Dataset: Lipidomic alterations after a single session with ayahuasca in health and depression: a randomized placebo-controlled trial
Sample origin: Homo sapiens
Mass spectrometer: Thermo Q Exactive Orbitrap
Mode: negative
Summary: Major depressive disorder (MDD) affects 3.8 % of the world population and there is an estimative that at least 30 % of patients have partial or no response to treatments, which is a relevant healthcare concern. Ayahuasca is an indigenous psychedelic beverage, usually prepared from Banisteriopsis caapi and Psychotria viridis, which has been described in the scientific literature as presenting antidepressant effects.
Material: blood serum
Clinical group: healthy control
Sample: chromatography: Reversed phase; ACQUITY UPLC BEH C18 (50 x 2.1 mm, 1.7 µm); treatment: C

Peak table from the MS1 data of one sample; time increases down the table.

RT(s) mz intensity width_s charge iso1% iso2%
697 393.2678 7.8e5 100 - - -
698 366.2707 4.3e5 69 - - -
701 361.1870 5.2e5 76 - - -
702 421.2027 6.2e5 101 - - -
702 337.2361 1.4e6 104 - - -
703 421.2994 9.2e5 105 - - -
704 431.2286 5.3e5 119 - - -
705 683.5946 7.1e5 133 - - -
709 365.2671 1.6e6 138 - - -
709 340.2031 1.5e6 105 - - -
709 271.2281 5.7e5 97 - - -
709 417.3224 4.2e5 55 - - -
710 373.1868 8.1e5 85 - - -
710 192.1394 6.0e5 72 - - -
710 415.2339 4.7e5 100 - - -
711 241.2173 2.4e6 128 - - -
711 255.1967 1.5e6 99 - - -
711 297.2799 5.9e5 84 - - -
711 339.3265 4.8e5 83 - - -
711 113.0609 4.5e5 104 - - -
711 345.2282 4.5e5 67 - - -
711 381.2624 4.3e5 89 - - -
712 155.0713 7.1e5 62 - - -
712 389.1821 5.2e5 97 - - -
712 227.1653 4.7e5 87 - - -
712 459.2601 4.3e5 74 - - -
713 269.2123 8.1e5 93 - - -
713 185.0819 6.1e5 119 - - -
713 357.1920 5.3e5 89 - - -
713 301.1656 5.0e5 88 - - -
714 143.1077 2.0e6 341 - - -
714 329.1606 6.6e5 90 - - -
714 241.1446 5.3e5 89 - - -
715 213.1860 1.2e6 106 - - -
715 199.0976 6.7e5 95 - - -
716 345.1555 5.2e5 97 - - -
716 248.0800 5.0e5 96 - - -
716 239.1289 4.8e5 101 - - -
716 155.1077 4.2e5 69 - - -
717 269.2487 1.5e6 104 - - -
717 359.1714 7.2e5 100 - - -
717 257.1396 6.8e5 97 - - -
717 369.3010 6.3e5 81 - - -
717 253.2173 4.5e5 85 - - -
717 178.1237 4.5e5 104 - - -
718 417.2123 8.9e5 111 - - -
718 381.3374 8.4e5 83 - - -
718 403.1972 5.7e5 56 - - -
718 325.3112 5.5e5 74 - - -
718 375.1663 4.8e5 65 - - -
718 347.1712 4.5e5 97 - - -
718 284.2677 3.2e6 102 - - -
718 297.2435 2.1e6 92 - - -
718 199.1704 1.7e6 126 - - -
718 185.1547 8.1e5 92 - - -
718 315.1450 7.1e5 91 - - -
718 387.2027 5.4e5 81 - - -
718 311.2955 5.2e5 79 - - -
720 227.2017 2.8e6 119 - - -
720 201.0769 4.9e5 113 - - -
721 339.2903 9.8e5 95 - - -
721 659.5502 7.6e5 104 - - -
721 331.1399 6.7e5 96 - - -
721 445.2441 4.6e5 82 - - -
722 423.3844 6.3e5 95 - - -
722 379.1551 6.0e5 112 - - -
722 226.1449 5.8e5 91 - - -
724 283.2643 1.7e7 117 - - -
724 255.2330 1.5e7 114 1 16 -
724 213.1497 1.6e6 118 - - -
724 465.4311 4.8e5 97 - - -
725 300.2626 6.8e5 98 - - -
725 271.1189 6.3e5 94 - - -
725 259.1552 6.2e5 87 - - -
725 375.2027 4.8e5 104 - - -
726 333.1556 4.4e5 102 - - -
726 371.2075 4.3e5 83 - - -
726 305.1607 4.2e5 82 - - -
727 298.2468 4.5e5 91 - - -
728 317.1968 4.5e5 87 - - -
728 361.2234 4.4e5 66 - - -
728 313.1650 8.9e5 111 - - -
728 327.2540 6.0e5 86 - - -
728 401.2182 5.8e5 84 - - -
728 225.1135 5.1e5 76 - - -
728 363.2028 5.0e5 79 - - -
729 185.1183 5.2e5 114 - - -
730 317.1605 8.3e5 108 - - -
731 299.2591 3.0e6 120 - - -
731 227.1290 4.4e5 76 - - -
731 371.1712 4.2e5 94 - - -
732 215.0925 9.3e5 127 - - -
733 201.1132 7.8e5 106 - - -
733 186.1136 5.1e5 116 - - -
733 289.1293 4.2e5 92 - - -
734 241.1082 8.5e5 110 - - -
734 273.1345 7.9e5 129 - - -
736 144.0454 5.6e5 113 - - -
736 228.2049 5.0e5 93 - - -
737 283.1916 5.6e5 108 - - -
737 243.1601 4.9e5 100 - - -
739 325.1842 1.4e7 113 1 20 6
739 297.1530 5.4e6 115 - - -
739 207.0121 1.8e6 123 1 14 -
739 279.0392 8.3e5 157 - - -
739 405.2678 6.5e5 90 - - -
739 686.5691 5.6e5 79 - - -
739 137.0275 5.6e5 45 - - -
739 341.1960 5.1e5 104 - - -
739 242.2207 4.7e5 74 - - -
739 311.1687 1.4e7 112 - - -
739 339.1998 7.0e6 111 - - -
739 393.1712 1.1e6 124 - - -
739 299.1497 7.0e5 89 - - -
739 343.1762 5.4e5 77 - - -
740 331.1763 5.4e5 109 - - -
740 411.3480 4.4e5 69 - - -
740 413.2209 4.2e5 109 - - -
741 299.1864 4.7e5 83 - - -
741 409.1635 4.4e5 35 - - -
742 112.9856 4.8e6 118 - - -
742 171.1027 1.6e6 128 - - -
743 242.1762 5.0e5 119 - - -
743 293.1758 1.5e6 111 - - -
743 407.1868 1.1e6 117 - - -
743 243.1237 7.2e5 117 - - -
743 285.2073 6.2e5 106 - - -
744 312.1721 2.3e6 115 - - -
745 281.2487 9.5e5 108 - - -
745 365.1373 4.6e5 91 - - -
746 265.1480 2.1e6 106 - - -
749 143.0713 7.1e5 128 - - -
749 275.1502 4.8e5 106 - - -
750 215.1289 4.2e5 75 - - -
751 139.0070 1.4e6 114 - - -
753 126.9872 5.2e5 111 - - -
754 298.1565 9.5e5 107 - - -
755 259.1188 5.3e5 125 - - -
757 124.9914 1.1e7 111 - - -
757 257.1032 5.7e5 122 - - -
760 185.0278 1.7e6 108 - - -
763 353.1373 4.2e5 74 - - -
764 217.1081 5.9e5 110 - - -
775 239.0961 1.1e6 77 - - -
777 497.1674 4.3e5 32 - - -
778 204.0000 6.1e5 37 - - -
779 129.0194 6.2e5 52 - - -
779 198.9077 5.2e5 18 - - -
780 209.9491 1.4e7 16 1 11 12
780 182.9301 1.4e6 14 1 13 44
780 171.8887 6.0e5 14 - - -
781 510.3286 5.3e5 38 - - -
782 225.9267 9.0e5 19 - - -
782 168.9141 7.5e5 32 - - -
783 195.9331 9.7e5 32 - - -
783 222.9520 4.4e5 35 - - -
783 173.0455 9.7e5 66 - - -
783 170.9112 5.4e5 31 - - -
784 273.0983 6.5e5 13 - - -
785 513.3023 1.1e6 23 1 44 43
785 173.0042 4.8e5 19 - - -
785 483.3100 1.0e6 31 1 32 -
786 441.2631 9.5e6 22 1 28 -
786 444.2622 1.0e6 22 - - -
788 245.1030 8.9e5 22 - - -
788 188.0353 7.0e5 13 - - -
788 137.0274 5.7e5 4 - - -
789 380.0326 4.2e5 22 - - -
790 468.2818 6.2e6 23 1 27 7
790 443.2596 3.8e6 20 - - -
790 159.0662 1.1e6 88 - - -
790 202.9969 1.0e6 25 - - -
790 115.9207 9.8e5 78 - - -
790 591.2799 5.2e5 17 - - -
790 269.0884 1.4e6 75 - - -
790 332.9204 4.2e5 14 - - -
792 444.9846 5.1e5 9 - - -
793 465.3074 1.9e7 24 1 30 5
793 353.0137 1.5e6 22 - - -
793 158.9754 1.5e6 62 - - -
793 229.1080 6.1e5 118 - - -
793 355.0105 6.1e5 21 - - -
793 143.0349 6.9e5 14 - - -
794 116.9725 3.0e6 23 - - -
794 119.9470 2.8e6 27 - - -
794 121.9441 8.6e5 27 - - -
794 362.9818 8.1e5 14 - - -
794 405.2862 5.7e5 19 1 33 -
795 143.9914 2.5e6 24 - - -
795 519.2793 9.3e5 17 - - -
795 227.0530 7.2e5 13 - - -
795 440.9647 4.4e5 17 - - -
795 141.0215 4.3e5 10 - - -
796 387.0262 2.0e6 14 1 14 -
796 301.9807 1.2e6 24 - - -
796 118.9695 1.2e6 23 - - -
796 627.0184 7.8e5 14 - - -
796 137.0275 7.6e5 9 - - -
796 465.9867 6.5e5 15 - - -
796 280.9793 6.5e5 14 - - -
